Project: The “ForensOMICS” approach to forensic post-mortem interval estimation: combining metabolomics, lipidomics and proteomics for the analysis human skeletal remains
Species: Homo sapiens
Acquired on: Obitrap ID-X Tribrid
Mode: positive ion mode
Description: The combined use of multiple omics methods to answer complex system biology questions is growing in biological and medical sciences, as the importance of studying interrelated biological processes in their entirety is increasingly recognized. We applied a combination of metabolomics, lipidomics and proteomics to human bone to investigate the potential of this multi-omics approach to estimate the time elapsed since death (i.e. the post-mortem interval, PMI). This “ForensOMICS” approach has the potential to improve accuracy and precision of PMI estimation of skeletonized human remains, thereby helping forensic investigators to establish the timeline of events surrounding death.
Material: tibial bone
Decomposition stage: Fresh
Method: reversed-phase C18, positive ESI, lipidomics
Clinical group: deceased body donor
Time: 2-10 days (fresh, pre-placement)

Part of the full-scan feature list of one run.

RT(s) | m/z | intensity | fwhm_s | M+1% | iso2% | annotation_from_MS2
738 | 934.8068 | 1.4e7 | 3 | - | - |
738 | 846.7563 | 9.7e6 | 3 | 56 | - |
738 | 820.7411 | 6.1e6 | 3 | 52 | - |
738 | 549.4176 | 7.0e6 | 22 | - | - |
739 | 924.8025 | 1.3e7 | 8 | 67 | - | TG 56:6, C59H102O6 [M+NH4]+
739 | 898.7876 | 1.9e7 | 5 | - | - |
745 | 906.7755 | 3.1e7 | 3 | 52 | - |
745 | 932.7921 | 2.5e7 | 3 | 62 | - |
745 | 904.7614 | 2.0e7 | 4 | - | - |
745 | 890.7815 | 1.4e7 | 5 | 56 | - |
745 | 930.7770 | 1.3e7 | 4 | 58 | - |
745 | 916.7973 | 9.4e6 | 5 | - | - |
745 | 922.7711 | 9.3e6 | 3 | - | - |
745 | 888.7660 | 9.0e6 | 4 | - | - |
745 | 846.7562 | 8.1e6 | 3 | 69 | - | TG 50:3, C53H96O6 [M+NH4]+
745 | 1124.8262 | 7.4e6 | 6 | 57 | 17 |
745 | 1080.7996 | 7.4e6 | 4 | 60 | 25 |
745 | 1036.7739 | 7.1e6 | 4 | 61 | 19 |
745 | 1168.8522 | 7.0e6 | 6 | 67 | 26 |
745 | 948.7233 | 6.2e6 | 7 | 60 | 18 |
745 | 948.7870 | 6.2e6 | 5 | - | - |
745 | 918.8117 | 6.1e6 | 2 | - | - |
745 | 992.7477 | 5.7e6 | 7 | 70 | 24 |
745 | 862.7498 | 5.6e6 | 5 | - | - |
745 | 820.7403 | 5.5e6 | 3 | 46 | - | TG 48:2, C51H94O6 [M+NH4]+
745 | 901.6270 | 4.5e6 | 5 | 84 | - |
745 | 822.7564 | 1.5e8 | 5 | 56 | 17 | TG 48:1, C51H96O6 [M+NH4]+
745 | 853.7273 | 1.3e7 | 7 | 61 | 21 | C53H98O6 [M+Na]+
745 | 827.7121 | 4.7e6 | 5 | 52 | 21 | C51H96O6 [M+Na]+
746 | 848.7717 | 4.6e8 | 6 | 59 | 20 | TG 50:2, C53H98O6 [M+NH4]+
746 | 878.8054 | 9.1e6 | 11 | - | - |
746 | 796.7406 | 7.8e6 | 4 | 45 | 16 | TG 46:0, C49H94O6 [M+NH4]+
748 | 874.7875 | 6.3e8 | 7 | 62 | 21 |
748 | 906.7673 | 1.5e7 | 2 | - | - |
750 | 900.8031 | 3.3e8 | 7 | 63 | 30 |
751 | 905.7592 | 1.2e7 | 10 | - | - |
751 | 872.7717 | 1.1e7 | 2 | 52 | - |
751 | 846.7564 | 8.7e6 | 2 | 64 | - | TG 50:3, C53H96O6 [M+NH4]+
751 | 898.7871 | 4.5e6 | 3 | - | - |
751 | 879.7430 | 1.8e7 | 11 | 61 | 24 |
